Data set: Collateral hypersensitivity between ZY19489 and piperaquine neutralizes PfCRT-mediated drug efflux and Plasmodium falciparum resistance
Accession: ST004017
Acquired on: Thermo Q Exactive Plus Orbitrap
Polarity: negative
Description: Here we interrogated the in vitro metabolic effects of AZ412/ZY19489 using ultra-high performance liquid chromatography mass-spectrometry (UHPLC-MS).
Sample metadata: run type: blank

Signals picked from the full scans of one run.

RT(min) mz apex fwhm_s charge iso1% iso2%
14.97 261.042 2.2e5 32 - - -
14.97 221.024 9.2e4 35 1 21 -
14.97 239.034 8.5e4 35 - - -
14.97 217.051 5.6e4 37 - - -
14.98 262.039 3.5e5 33 - - -
14.98 219.028 3.5e5 34 - - -
14.98 263.035 2.3e5 33 - - -
14.98 151.020 1.2e5 39 - - -
14.98 220.027 1.2e5 34 - - -
14.98 151.023 8.8e4 52 - - -
14.98 260.046 7.2e4 32 - - -
14.98 306.046 6.5e4 9 - - -
14.98 174.025 5.3e4 35 - - -
14.99 217.035 2.1e5 35 - - -
14.99 244.156 1.1e5 19 - - -
14.99 187.062 7.2e4 12 - - -
14.99 219.031 5.6e4 34 - - -
15.00 289.167 1.7e5 55 - - -
15.00 195.027 1.6e5 33 - - -
15.00 165.039 7.7e4 37 - - -
15.01 304.177 9.2e4 22 - - -
15.02 169.087 1.5e5 19 - - -
15.02 153.016 1.2e5 31 - - -
15.02 179.015 9.5e4 28 - - -
15.02 152.020 8.5e4 29 - - -
15.02 147.047 5.6e4 46 - - -
15.03 191.093 1.7e5 17 - - -
15.03 443.230 7.4e4 6 - - -
15.03 131.014 7.1e4 37 - - -
15.03 178.019 7.0e4 26 - - -
15.03 175.022 5.7e4 5 - - -
15.03 387.167 5.2e4 5 - - -
15.04 163.062 2.8e5 7 1 7 -
15.05 385.188 2.6e5 7 1 20 -
15.05 160.936 1.3e5 62 - - -
15.05 411.146 7.0e4 7 - - -
15.05 401.183 6.0e4 6 - - -
15.05 410.150 5.7e4 7 - - -
15.05 595.278 4.8e4 4 - - -
15.06 481.086 2.9e5 7 1 16 -
15.06 123.626 1.8e5 7 - - -
15.06 344.136 1.7e5 7 1 14 -
15.06 439.160 1.1e5 7 1 20 -
15.06 360.131 1.0e5 7 1 19 -
15.06 480.089 7.8e4 7 - - -
15.06 337.148 6.6e4 7 - - -
15.06 793.225 5.7e4 6 - - -
15.07 323.132 2.1e5 7 1 15 14
15.07 495.082 1.5e5 9 1 21 -
15.07 603.264 8.7e4 4 1 38 -
15.07 284.115 6.7e4 6 - - -
15.07 193.034 6.1e4 28 - - -
15.07 473.100 5.1e4 7 - - -
15.08 194.031 1.6e5 35 - - -
15.09 129.056 1.7e5 23 - - -
15.09 230.140 6.8e4 7 - - -
15.13 286.240 4.8e5 9 1 18 -
15.16 202.114 4.3e5 9 1 10 38
15.16 326.203 1.7e5 5 - - -
15.16 357.050 1.3e5 6 - - -
15.16 221.121 8.2e4 6 - - -
15.16 392.267 6.9e4 8 - - -
15.16 333.193 6.5e4 12 - - -
15.16 293.120 5.9e4 7 - - -
15.16 255.091 4.8e4 6 - - -
15.17 246.121 3.1e5 8 1 10 25
15.17 241.106 3.0e5 8 1 11 -
15.17 317.121 2.1e5 6 1 11 -
15.17 316.124 2.0e5 6 - - -
15.17 271.121 1.8e5 8 1 10 33
15.17 287.129 1.2e5 8 - - -
15.17 286.133 9.1e4 6 - - -
15.17 315.128 7.7e4 6 - - -
15.17 358.225 7.6e4 13 - - -
15.17 185.100 7.3e4 9 - - -
15.17 263.135 5.6e4 9 - - -
15.17 341.196 5.6e4 5 - - -
15.17 315.182 4.9e4 5 - - -
15.17 388.272 2.8e5 9 1 24 -
15.17 261.096 1.1e5 8 - - -
15.17 224.130 9.2e4 25 - - -
15.17 245.121 8.5e4 9 - - -
15.17 217.126 8.2e4 8 - - -
15.17 167.072 6.7e4 9 - - -
15.17 174.961 6.0e4 8 - - -
15.18 260.100 6.6e4 7 - - -
15.19 214.146 9.9e4 28 - - -
15.19 263.112 9.4e4 11 - - -
15.21 258.135 9.8e4 21 - - -
15.21 242.213 6.3e4 16 - - -
15.22 242.141 1.1e5 34 - - -
15.22 266.135 4.8e4 6 - - -
15.23 198.114 1.7e5 37 - - -
15.23 186.078 7.8e4 11 - - -
15.24 143.108 2.6e5 11 - - -
15.24 345.277 2.0e5 8 1 20 -
15.25 284.224 8.9e4 10 - - -
15.25 169.062 5.9e4 8 - - -
15.25 331.262 5.6e4 11 - - -
15.26 357.144 4.1e5 5 - - -
15.26 360.163 2.0e5 7 - - -
15.26 357.141 1.7e5 5 - - -
15.26 231.088 1.4e5 5 - - -
15.26 453.214 1.2e5 7 1 24 -
15.26 357.175 1.1e5 7 - - -
15.26 356.977 7.2e4 4 - - -
15.26 203.093 6.8e4 19 - - -
15.26 425.144 6.2e4 8 - - -
15.26 358.169 5.7e4 7 - - -
15.26 212.093 5.6e4 9 - - -
15.26 366.142 5.0e4 9 - - -
15.27 603.263 4.4e5 6 1 35 8
15.27 439.160 2.6e5 7 1 29 -
15.27 387.167 1.3e5 6 - - -
15.27 322.135 1.1e5 8 - - -
15.27 395.112 7.6e4 6 - - -
15.27 274.883 5.9e4 6 - - -
15.27 465.231 5.3e4 7 - - -
15.27 485.241 5.1e4 5 - - -
15.28 360.131 2.7e5 7 1 17 -
15.28 455.230 2.6e5 7 1 23 -
15.28 123.016 1.3e5 6 - - -
15.28 401.183 1.3e5 6 1 21 -
15.28 179.484 1.2e5 6 - - -
15.28 367.138 1.1e5 8 - - -
15.28 621.274 9.0e4 5 1 45 -
15.28 473.100 8.7e4 6 - - -
15.28 655.299 6.8e4 5 - - -
15.28 132.944 5.5e4 7 - - -
15.28 801.211 4.8e4 8 - - -
15.29 344.136 4.8e5 6 1 14 -
15.29 480.089 2.1e5 7 - - -
15.29 163.062 1.4e5 7 - - -
15.29 337.148 1.2e5 7 - - -
15.29 602.267 1.1e5 5 - - -
15.29 595.278 1.1e5 5 1 41 -
15.29 358.148 9.5e4 4 - - -
15.29 171.013 9.4e4 8 - - -
15.29 356.194 7.9e4 6 - - -
15.29 901.406 7.7e4 5 1 46 -
15.29 397.061 6.6e4 5 - - -
15.29 395.103 5.9e4 6 - - -
15.29 683.261 5.4e4 4 2 57 -
15.29 358.119 5.1e4 3 - - -
15.29 139.077 5.0e4 15 - - -
15.30 387.131 8.5e4 6 - - -
15.30 411.146 6.1e4 9 - - -
15.31 130.944 2.4e5 18 - - -
15.31 793.225 1.2e5 8 1 32 -
15.32 357.146 3.4e5 4 - - -
15.32 191.093 1.7e5 15 - - -
15.32 471.225 1.7e5 5 1 24 -
15.32 305.198 1.2e5 7 - - -
15.32 374.256 9.8e4 7 - - -
15.32 357.207 9.6e4 7 - - -
15.32 180.103 5.8e4 28 - - -
15.32 313.184 5.0e4 6 - - -
15.33 227.091 9.5e4 9 - - -
15.33 232.105 6.9e4 9 - - -
15.33 197.082 5.8e4 15 - - -
15.33 291.182 5.0e4 5 - - -
15.34 251.112 4.1e5 9 - - -
15.34 189.094 2.2e5 8 - - -
15.34 215.093 1.0e5 7 - - -
15.34 174.961 7.1e4 11 - - -
15.34 235.097 5.9e4 6 - - -
15.34 188.098 5.8e4 8 - - -
15.35 250.116 1.9e5 9 - - -
15.35 259.098 1.2e5 8 - - -
15.35 258.102 9.1e4 7 - - -
15.35 261.135 7.1e4 8 - - -
15.36 279.107 1.8e5 7 - - -
15.36 185.082 1.0e5 14 - - -
15.36 204.125 7.3e4 17 - - -
15.37 186.114 2.2e5 14 1 10 -
15.37 278.111 1.1e5 6 - - -
15.37 226.070 7.7e4 6 - - -
15.37 167.035 5.2e4 5 - - -
15.38 143.072 4.6e5 15 1 7 20
15.38 170.119 3.7e5 57 1 12 -
15.38 218.032 2.5e5 6 - - -
15.38 219.028 1.9e5 6 1 12 34
15.38 262.039 1.6e5 6 - - -
15.38 264.138 1.1e5 11 - - -
15.38 243.172 8.2e4 21 - - -
15.38 290.198 7.9e4 12 - - -
15.38 275.151 6.1e4 72 - - -
15.38 157.051 6.0e4 9 - - -
15.38 239.034 5.5e4 7 - - -
15.38 272.224 5.4e4 8 - - -
15.39 196.939 3.5e5 7 - - -
15.39 200.954 2.2e5 7 - - -
15.39 261.042 1.1e5 6 - - -
15.39 263.035 1.1e5 5 - - -
15.39 282.208 1.0e5 45 1 21 -
15.39 220.027 7.6e4 7 - - -
15.39 199.957 6.6e4 6 - - -
15.39 238.038 6.6e4 7 - - -
15.40 214.969 9.3e4 7 - - -
15.40 256.961 9.3e4 7 - - -
